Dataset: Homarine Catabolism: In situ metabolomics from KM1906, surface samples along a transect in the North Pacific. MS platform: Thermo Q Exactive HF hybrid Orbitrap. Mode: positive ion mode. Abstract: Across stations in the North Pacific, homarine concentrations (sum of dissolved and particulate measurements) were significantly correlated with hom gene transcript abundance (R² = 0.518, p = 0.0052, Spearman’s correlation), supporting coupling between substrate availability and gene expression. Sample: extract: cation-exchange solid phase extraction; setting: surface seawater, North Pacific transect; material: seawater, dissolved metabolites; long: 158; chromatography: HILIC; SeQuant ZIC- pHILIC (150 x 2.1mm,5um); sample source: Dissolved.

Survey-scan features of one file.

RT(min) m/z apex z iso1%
12.76 127.025 1.2e5 - -
12.84 75.101 1.7e5 - -
12.87 234.918 1.2e5 - -
12.90 202.922 1.5e5 - -
12.91 144.928 1.3e5 - -
12.91 218.937 9.5e4 - -
12.93 128.954 1.6e6 - -
12.95 111.092 1.9e5 - -
12.98 95.050 1.1e5 - -
12.99 62.983 3.7e5 - -
13.06 168.946 1.3e5 - -
13.07 162.929 1.4e5 - -
13.15 220.926 9.0e4 - -
13.34 61.040 2.4e5 - -
13.40 61.040 2.7e5 - -
13.42 111.092 1.8e5 - -
13.60 72.082 3.2e5 1 5
13.60 96.056 8.6e4 - -
13.62 112.062 2.9e5 - -
13.62 100.076 2.3e5 1 7
13.62 119.069 1.9e5 - -
13.62 100.113 1.2e5 - -
13.62 102.092 1.2e5 - -
13.62 95.061 1.0e5 - -
13.65 88.076 2.8e5 - -
13.70 142.948 9.6e4 - -
13.73 86.061 9.6e4 - -
13.75 72.082 2.3e5 - -
13.78 400.888 1.9e5 1 24
13.78 75.101 1.7e5 - -
13.81 75.056 1.9e5 - -
13.87 125.071 1.0e5 - -
13.89 396.917 1.0e5 - -
13.92 61.040 2.8e5 - -
13.92 95.050 1.5e5 1 9
13.99 100.113 1.1e5 - -
14.01 268.947 9.9e4 - -
14.03 246.965 3.3e5 1 9
14.04 287.992 2.2e5 1 10
14.07 75.056 2.0e5 - -
14.15 75.101 1.5e5 - -
14.18 130.159 1.7e5 - -
14.36 164.921 5.0e5 - -
14.37 284.870 1.0e5 - -
14.42 260.002 9.9e4 - -
14.45 257.933 2.0e5 - -
14.46 75.101 1.6e5 - -
14.48 124.087 3.0e5 - -
14.48 112.062 2.2e5 - -
14.48 372.927 9.1e4 - -
14.50 98.072 2.3e5 - -
14.51 119.069 1.8e5 - -
14.53 133.028 4.0e5 - -
14.53 137.983 3.2e5 - -
14.53 88.076 2.9e5 - -
14.53 61.040 2.8e5 - -
14.53 248.022 2.0e5 - -
14.53 100.076 2.0e5 - -
14.53 130.159 1.9e5 - -
14.53 100.113 1.2e5 - -
14.54 252.977 2.5e5 - -
14.54 111.092 1.9e5 - -
14.54 367.972 1.1e5 - -
14.56 482.966 9.7e4 - -
14.56 597.960 9.0e4 - -
14.64 75.101 1.7e5 - -
14.64 220.916 1.2e5 - -
14.65 262.888 5.2e5 - -
14.67 142.939 7.1e5 - -
14.67 183.965 1.7e5 - -
14.67 382.838 1.3e5 - -
14.68 284.870 9.2e4 - -
14.70 164.921 5.8e5 - -
14.72 204.913 9.7e4 - -
15.02 61.040 3.1e5 - -
15.03 100.076 1.6e5 - -
15.11 137.984 1.2e5 - -
15.19 272.970 1.2e5 - -
15.52 72.082 2.3e5 1 6
15.52 112.062 1.6e5 - -
15.57 95.050 1.7e5 - -
15.58 100.076 2.1e5 - -
15.58 64.017 2.0e5 - -
15.66 396.917 1.2e5 - -
15.96 111.092 1.5e5 - -
15.97 133.097 1.1e5 - -
16.11 119.069 1.8e5 - -
16.11 95.050 1.7e5 - -
16.13 100.076 1.9e5 - -
16.32 400.888 1.9e5 - -
16.37 95.050 1.8e5 - -
16.52 88.076 3.0e5 - -
16.52 72.082 1.9e5 - -
16.52 112.062 9.1e4 - -
16.57 113.108 3.3e5 - -
16.57 100.076 2.0e5 - -
16.65 92.038 2.5e5 - -
16.65 64.017 1.9e5 - -
16.79 75.101 1.3e5 - -
16.80 98.072 2.1e5 - -
16.94 92.038 2.5e5 - -
17.05 137.984 1.4e5 - -
17.07 96.958 9.0e4 - -
17.15 95.050 2.0e5 - -
17.24 142.948 9.0e4 - -
17.34 128.954 1.5e6 - -
17.34 98.072 2.3e5 - -
17.34 168.946 1.2e5 - -
17.34 278.904 9.0e4 - -
17.35 75.056 2.4e5 - -
17.35 144.928 1.3e5 - -
17.38 100.076 1.7e5 - -
17.46 203.956 9.2e4 - -
17.48 162.929 1.5e5 - -
17.48 137.984 1.3e5 - -
17.48 234.918 1.2e5 - -
17.49 202.922 1.6e5 - -
17.71 113.108 3.1e5 - -
17.82 98.072 2.4e5 - -
17.84 88.076 3.0e5 - -
17.84 72.082 2.5e5 - -
17.84 100.076 2.4e5 - -
17.84 112.062 2.3e5 - -
17.85 113.108 3.4e5 - -
17.85 307.946 1.5e5 - -
17.85 347.879 1.0e5 - -
17.85 362.848 1.0e5 - -
17.85 285.964 8.7e4 - -
17.88 340.866 1.1e5 - -
17.90 125.071 9.2e4 - -
17.91 519.815 5.4e5 - -
17.91 130.159 1.7e5 - -
17.91 303.915 1.3e5 - -
17.91 502.787 8.6e4 - -
17.93 257.933 6.2e6 1 0
17.93 262.889 2.1e6 - -
17.93 274.960 7.7e5 - -
17.93 514.859 6.9e5 - -
17.93 524.770 2.9e5 - -
17.93 546.752 2.3e5 - -
17.93 119.069 2.1e5 - -
17.93 360.907 1.8e5 - -
17.93 335.911 1.5e5 - -
17.93 102.092 1.2e5 - -
17.93 536.842 1.2e5 - -
17.93 497.832 1.2e5 - -
17.93 776.741 1.0e5 - -
17.95 284.871 1.0e6 - -
17.95 279.915 4.4e5 - -
17.95 306.852 3.5e5 - -
17.95 541.797 1.7e5 - -
17.98 75.101 1.5e5 - -
17.99 325.897 2.7e5 - -
17.99 568.735 9.0e4 - -
18.03 328.835 1.2e5 - -
18.14 95.050 2.8e5 - -
18.33 123.041 2.4e5 - -
18.39 337.900 3.9e5 - -
18.40 364.837 1.6e5 - -
18.40 354.926 1.2e5 - -
18.42 342.855 1.8e5 - -
18.43 95.050 2.8e5 - -
18.43 112.062 1.2e5 - -
18.51 123.041 2.3e5 - -
18.54 100.076 2.0e5 - -
18.64 88.076 3.1e5 1 7
18.70 130.159 1.6e5 - -
18.72 113.108 3.2e5 - -
18.84 92.038 2.0e5 - -
18.86 137.984 1.5e5 - -
18.90 400.888 1.3e5 - -
19.15 278.903 9.0e4 - -
19.20 123.041 2.5e5 - -
19.26 137.984 1.3e5 - -
19.33 113.108 3.0e5 - -
19.40 88.076 3.3e5 - -
19.40 72.082 1.8e5 - -
19.45 98.072 2.3e5 - -
19.53 124.087 2.0e5 - -
19.73 123.041 2.4e5 - -
19.75 100.076 2.0e5 1 8
19.75 130.159 1.6e5 - -
19.86 123.041 2.6e5 - -
19.93 100.076 1.8e5 - -
20.04 124.087 1.7e5 - -
20.12 137.984 1.3e5 - -
20.23 119.069 2.2e5 1 5
20.28 141.001 4.5e5 - -
20.32 100.076 2.1e5 - -
20.34 214.090 1.6e7 - -
20.34 124.087 1.8e5 - -
20.36 113.108 2.6e5 - -
20.42 61.040 4.9e5 - -
20.51 88.076 2.6e5 - -
20.62 375.938 9.1e4 - -
20.67 142.948 1.1e5 - -
20.79 92.038 1.6e5 - -
20.79 452.882 1.2e5 - -
20.82 123.041 2.5e5 - -
20.87 100.076 1.9e5 - -
20.89 113.108 2.5e5 - -
21.06 231.116 2.1e6 - -
21.06 100.076 2.5e5 1 8
21.06 72.082 2.4e5 - -
21.06 123.041 2.3e5 - -
21.06 112.062 1.7e5 - -
21.07 88.076 2.9e5 - -
21.20 215.093 1.7e6 - -
21.23 62.061 3.0e5 - -
21.34 123.041 2.1e5 - -
21.42 64.017 2.1e5 - -
21.46 130.159 1.6e5 - -
21.95 259.148 4.4e5 - -
